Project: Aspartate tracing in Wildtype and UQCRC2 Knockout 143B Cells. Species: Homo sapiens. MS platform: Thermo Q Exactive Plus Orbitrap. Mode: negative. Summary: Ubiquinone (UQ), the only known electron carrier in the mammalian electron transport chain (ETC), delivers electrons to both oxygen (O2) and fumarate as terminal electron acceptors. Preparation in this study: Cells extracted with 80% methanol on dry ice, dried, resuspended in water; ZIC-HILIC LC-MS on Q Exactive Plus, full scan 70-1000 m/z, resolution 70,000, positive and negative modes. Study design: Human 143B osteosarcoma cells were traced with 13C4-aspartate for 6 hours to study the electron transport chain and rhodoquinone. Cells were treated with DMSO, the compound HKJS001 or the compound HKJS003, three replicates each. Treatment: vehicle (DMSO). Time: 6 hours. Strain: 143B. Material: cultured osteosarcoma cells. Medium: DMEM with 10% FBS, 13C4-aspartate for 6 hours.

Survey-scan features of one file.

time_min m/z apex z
13.05 179.070 2.4e4 -
13.05 198.113 2.3e4 -
13.05 258.921 2.3e4 -
13.07 216.915 4.6e4 -
13.07 202.942 3.9e4 -
13.07 108.020 3.4e4 -
13.07 186.084 2.8e4 -
13.07 273.891 2.7e4 -
13.07 109.028 2.6e4 -
13.07 158.892 2.4e4 -
13.07 144.065 2.4e4 -
13.10 132.055 1.8e5 -
13.10 91.029 9.2e4 -
13.10 163.061 7.6e4 -
13.10 136.050 7.1e4 -
13.10 105.044 5.8e4 -
13.10 130.040 5.3e4 -
13.10 82.040 4.4e4 -
13.10 105.018 3.5e4 -
13.10 124.050 3.4e4 -
13.10 99.019 3.2e4 -
13.10 97.064 3.1e4 -
13.10 97.039 2.8e4 -
13.10 177.091 2.4e4 -
13.12 150.055 2.7e4 -
13.12 122.043 2.7e4 -
13.12 91.930 2.7e4 -
13.12 183.066 2.6e4 -
13.14 156.102 3.5e4 -
13.17 154.946 8.5e4 -
13.17 195.085 6.6e4 -
13.17 178.059 5.6e4 -
13.17 293.063 5.2e4 -
13.17 214.070 3.9e4 -
13.17 153.055 3.6e4 -
13.17 84.008 3.5e4 -
13.19 131.034 6.3e4 -
13.19 120.044 2.6e4 -
13.19 271.081 2.4e4 -
13.19 109.028 2.4e4 -
13.22 83.024 1.4e5 -
13.22 148.050 1.1e5 -
13.22 91.029 8.1e4 -
13.22 213.083 4.9e4 -
13.22 108.020 3.2e4 -
13.22 253.077 2.8e4 -
13.22 156.077 2.8e4 -
13.22 116.933 2.5e4 -
13.22 78.965 2.3e4 -
13.24 157.115 6.8e4 -
13.24 81.044 4.7e4 -
13.27 111.080 2.3e4 -
13.29 75.993 2.6e4 -
13.29 149.060 2.6e4 -
13.31 116.070 1.9e5 -
13.31 133.065 3.2e4 -
13.31 156.138 2.3e4 -
13.34 116.923 2.8e4 -
13.36 130.040 7.6e4 -
13.36 118.040 7.5e4 -
13.36 131.035 6.8e4 -
13.36 144.065 3.5e4 -
13.36 119.024 3.2e4 -
13.36 135.055 3.0e4 -
13.36 176.082 2.8e4 -
13.36 160.050 2.8e4 -
13.36 184.097 2.7e4 -
13.36 146.071 2.5e4 -
13.39 134.035 7.3e4 -
13.39 175.061 5.2e4 -
13.39 187.061 4.7e4 -
13.39 150.066 4.7e4 -
13.39 165.055 3.9e4 -
13.39 195.138 3.3e4 -
13.39 154.061 3.2e4 -
13.39 144.055 3.1e4 -
13.39 193.046 2.9e4 -
13.39 108.019 2.9e4 -
13.39 201.077 2.8e4 -
13.39 133.039 2.8e4 -
13.39 157.131 2.7e4 -
13.39 158.128 2.6e4 -
13.39 255.100 2.6e4 -
13.39 211.170 2.4e4 -
13.41 125.899 3.8e4 -
13.41 123.080 3.2e4 -
13.41 158.943 2.8e4 -
13.41 214.189 2.5e4 -
13.41 198.923 2.4e4 -
13.43 157.129 8.0e4 -
13.43 99.080 3.0e4 -
13.43 93.036 2.6e4 -
13.43 178.086 2.5e4 -
13.43 149.008 2.4e4 -
13.43 163.075 2.4e4 -
13.46 108.020 3.5e4 -
13.46 177.902 2.5e4 -
13.46 140.034 2.4e4 -
13.48 92.024 6.6e4 -
13.48 133.051 5.1e4 -
13.48 135.055 4.1e4 -
13.48 143.034 3.5e4 -
13.48 116.932 3.1e4 -
13.48 102.063 2.5e4 -
13.48 107.024 2.3e4 -
13.48 186.084 2.3e4 -
13.51 133.990 2.5e4 -
13.53 78.965 2.7e4 -
13.53 110.974 2.3e4 -
13.56 157.115 6.8e4 -
13.56 105.054 2.7e4 -
13.58 156.138 2.9e4 -
13.58 120.971 2.8e4 -
13.58 126.091 2.4e4 -
13.60 133.065 3.2e4 -
13.60 159.893 2.9e4 -
13.60 196.928 2.8e4 -
13.60 149.060 2.7e4 -
13.60 109.028 2.6e4 -
13.60 227.960 2.4e4 -
13.63 181.086 3.8e4 -
13.63 158.081 3.7e4 -
13.63 153.054 3.4e4 -
13.63 139.006 2.7e4 -
13.63 225.089 2.6e4 -
13.63 184.097 2.4e4 -
13.65 91.930 3.4e4 -
13.65 133.984 2.9e4 -
13.65 97.064 2.6e4 -
13.65 119.034 2.5e4 -
13.68 110.035 2.4e4 -
13.70 134.981 3.5e4 -
13.70 164.107 2.8e4 -
13.70 177.091 2.5e4 -
13.73 158.943 2.9e4 -
13.73 196.975 2.7e4 -
13.75 149.008 2.8e4 -
13.75 211.169 2.8e4 -
13.75 129.037 2.4e4 -
13.77 108.020 4.6e4 -
13.77 177.902 2.5e4 -
13.80 122.035 1.3e5 -
13.80 136.050 8.4e4 -
13.80 133.051 6.8e4 -
13.80 175.061 5.4e4 -
13.80 125.034 4.3e4 -
13.80 124.050 4.1e4 -
13.80 189.077 4.0e4 -
13.80 160.050 2.8e4 -
13.80 150.055 2.6e4 -
13.82 107.024 3.6e4 -
13.82 149.046 2.6e4 -
13.85 157.116 6.6e4 -
13.85 176.935 2.5e4 -
13.85 138.946 2.5e4 -
13.90 164.070 3.9e4 -
13.90 168.910 3.1e4 -
13.90 133.990 3.1e4 -
13.92 152.982 3.3e4 -
13.92 198.923 3.0e4 -
13.92 186.084 2.7e4 -
13.94 116.034 4.1e4 -
13.94 184.097 2.9e4 -
13.94 122.060 2.6e4 -
13.94 179.070 2.3e4 -
13.97 170.899 2.4e4 -
13.99 157.115 7.2e4 -
13.99 84.008 3.5e4 -
13.99 152.070 3.1e4 -
13.99 146.045 2.5e4 -
13.99 126.091 2.5e4 -
13.99 216.921 2.5e4 -
13.99 201.076 2.5e4 -
14.02 137.096 4.4e4 -
14.02 116.923 3.5e4 -
14.02 105.018 3.0e4 -
14.02 99.080 2.9e4 -
14.02 214.926 2.4e4 -
14.04 120.044 2.8e4 -
14.04 119.034 2.5e4 -
14.07 116.932 2.6e4 -
14.11 151.075 3.9e4 -
14.11 158.943 3.2e4 -
14.14 112.936 1.3e5 -
14.14 162.066 4.5e4 -
14.14 187.061 3.9e4 -
14.14 108.019 3.6e4 -
14.14 72.008 3.2e4 -
14.14 153.054 3.1e4 -
14.14 198.077 2.8e4 -
14.14 133.039 2.6e4 -
14.14 139.039 2.5e4 -
14.14 163.075 2.3e4 -
14.16 145.050 1.8e5 -
14.16 131.034 1.1e5 -
14.16 157.116 6.8e4 -
14.16 107.024 6.2e4 -
14.16 124.050 4.8e4 -
14.16 149.046 4.6e4 -
14.16 202.072 4.0e4 -
14.16 164.045 4.0e4 -
14.16 160.050 3.3e4 -
14.16 113.096 2.8e4 -
14.16 198.923 2.7e4 -
14.16 97.039 2.5e4 -
14.16 140.034 2.4e4 -
14.16 122.043 2.3e4 -
14.19 109.028 3.5e4 -
14.19 157.131 2.8e4 -
14.19 156.894 2.6e4 -
14.21 286.013 3.3e4 -
14.24 74.992 1.9e5 -
14.24 137.023 3.7e4 -
14.24 133.065 2.9e4 -
14.24 176.935 2.6e4 -
14.24 166.061 2.6e4 -
14.24 146.045 2.4e4 -
14.26 88.003 3.8e4 -
14.26 113.034 3.4e4 -
14.26 111.080 2.3e4 -
14.28 136.995 3.2e4 -
14.28 141.018 2.7e4 -
14.28 140.034 2.5e4 -
14.31 108.019 4.6e4 -
14.31 119.024 3.1e4 -
14.31 84.008 3.0e4 -
14.31 93.008 2.7e4 -
14.33 110.999 5.0e4 -
14.33 144.055 4.0e4 -
14.33 133.039 3.8e4 -
14.33 149.046 3.6e4 -
14.33 187.061 3.5e4 -
14.33 183.066 2.8e4 -
14.33 99.080 2.5e4 -
14.36 131.034 8.2e4 -
14.36 157.115 6.8e4 -
14.36 165.055 3.4e4 -
14.36 91.930 3.3e4 -
14.36 198.077 2.8e4 -
14.36 164.045 2.7e4 -
14.36 123.019 2.6e4 -
14.36 156.894 2.5e4 -
14.36 116.932 2.4e4 -
14.38 197.154 3.4e4 -
14.38 115.002 3.0e4 -
14.38 195.138 2.8e4 -
14.38 211.170 2.7e4 -
14.38 158.943 2.3e4 -
14.43 214.858 2.8e4 -
14.43 126.091 2.7e4 -
14.45 145.050 6.6e4 -
14.45 137.096 3.6e4 -
14.45 90.922 3.5e4 -
14.45 216.928 2.6e4 -
14.48 156.138 2.6e4 -
14.48 150.055 2.3e4 -
14.48 122.966 2.3e4 -
14.50 176.894 3.1e4 -
14.50 198.923 2.9e4 -
14.50 158.128 2.8e4 -
14.55 127.014 5.2e4 -
14.55 172.062 4.5e4 -
14.55 152.070 3.0e4 -
14.55 122.043 2.8e4 -
14.55 105.054 2.7e4 -
14.55 141.018 2.6e4 -
14.55 126.091 2.4e4 -
14.55 115.002 2.4e4 -
14.55 157.112 2.3e4 -
14.58 131.035 8.7e4 -
14.58 119.024 4.6e4 -
14.58 84.008 3.8e4 -
14.58 146.071 3.5e4 -
14.58 146.035 3.2e4 -
14.58 198.077 3.2e4 -
14.58 214.189 2.8e4 -
14.58 174.066 2.8e4 -
14.58 216.088 2.5e4 -
14.58 123.019 2.4e4 -
14.60 145.051 1.6e5 -
14.60 189.077 6.8e4 -
14.60 124.050 6.1e4 -
14.60 108.019 5.9e4 -
14.60 160.050 5.4e4 -
14.60 152.045 3.4e4 -
14.60 158.943 2.6e4 -
14.60 120.044 2.4e4 -
14.62 164.045 3.9e4 -
14.62 123.080 3.5e4 -
14.62 138.909 2.8e4 -
14.65 108.020 3.0e4 -
14.65 168.910 2.6e4 -
14.67 157.116 7.1e4 -
14.70 130.040 1.1e5 -
14.70 133.039 5.5e4 -
14.70 116.923 3.9e4 -
14.70 195.138 3.5e4 -
14.70 172.061 3.5e4 -
14.70 139.006 2.5e4 -
14.72 145.050 9.8e4 -
14.72 149.046 4.0e4 -
14.72 158.081 3.9e4 -
14.72 153.054 2.9e4 -
14.72 166.061 2.6e4 -
14.75 157.115 6.6e4 -
14.79 99.080 2.4e4 -
14.82 133.065 3.5e4 -
14.82 150.055 2.9e4 -
14.82 111.080 2.8e4 -
14.82 164.107 2.5e4 -
14.84 142.040 2.3e4 -
14.87 164.070 4.1e4 -
14.87 141.018 3.1e4 -
14.87 136.995 2.8e4 -
14.87 214.189 2.7e4 -
14.87 156.138 2.6e4 -
14.87 133.984 2.6e4 -
14.87 118.050 2.5e4 -
14.87 142.094 2.3e4 -
14.87 113.096 2.3e4 -
14.89 131.035 1.2e5 -
14.89 198.077 3.7e4 -
14.89 191.107 2.4e4 -
14.92 157.115 7.4e4 -
14.92 144.055 4.8e4 -
14.92 177.077 4.5e4 -
14.92 146.035 4.2e4 -
14.92 176.894 3.7e4 -
14.92 116.034 3.5e4 -
14.92 184.097 3.2e4 -
14.92 178.061 3.0e4 -
14.92 108.020 2.9e4 -
14.92 168.910 2.8e4 -
14.92 229.144 2.7e4 -
14.92 152.070 2.6e4 -
14.92 186.157 2.5e4 -
14.94 153.054 2.9e4 -
14.94 122.043 2.3e4 -
14.97 131.035 1.2e5 -
14.97 107.024 9.5e4 -
14.97 140.045 4.1e4 -
14.97 75.993 3.8e4 -
14.97 150.030 3.5e4 -
14.97 188.057 3.2e4 -
14.97 138.030 2.9e4 -
14.97 134.071 2.7e4 -
14.97 149.060 2.5e4 -
14.97 100.003 2.4e4 -
14.99 124.050 7.7e4 -
14.99 110.035 6.1e4 -
14.99 108.019 6.0e4 -
14.99 160.050 5.8e4 -
14.99 119.024 4.7e4 -
14.99 201.077 3.9e4 -
14.99 152.045 3.6e4 -
14.99 190.072 3.6e4 -
14.99 127.050 3.3e4 -
14.99 184.062 3.3e4 -
14.99 186.084 3.2e4 -
14.99 126.030 2.8e4 -
14.99 198.923 2.7e4 -
14.99 115.002 2.6e4 -
14.99 193.072 2.4e4 -
15.01 113.034 5.5e4 -
15.01 145.061 2.8e4 -
15.04 159.893 2.9e4 -
15.04 163.075 2.4e4 -
15.06 157.115 7.2e4 -
15.06 160.891 3.0e4 -
15.06 139.006 2.3e4 -
15.06 211.169 2.3e4 -
15.06 237.134 2.3e4 -
15.09 135.055 3.4e4 -
15.09 143.034 3.2e4 -
15.11 134.981 3.3e4 -
15.11 176.894 3.1e4 -
15.11 105.018 2.8e4 -
15.14 119.034 2.8e4 -
15.16 116.931 3.8e4 -
15.16 122.966 3.1e4 -
15.18 90.922 3.4e4 -
15.18 122.043 3.0e4 -
15.18 144.065 2.9e4 -
15.18 152.070 2.8e4 -
15.18 105.054 2.6e4 -
15.21 91.029 1.6e5 -
15.21 131.035 1.3e5 -
15.21 118.040 1.2e5 -
15.21 157.051 1.2e5 -
15.21 130.040 1.2e5 -
15.21 105.044 1.1e5 -
15.21 133.039 6.9e4 -
15.21 160.050 6.2e4 -
15.21 173.046 5.8e4 -
15.21 172.062 5.8e4 -
15.21 186.077 5.7e4 -
15.21 108.019 5.6e4 -
15.21 198.077 4.8e4 -
15.21 201.077 4.7e4 -
15.21 216.088 4.1e4 -
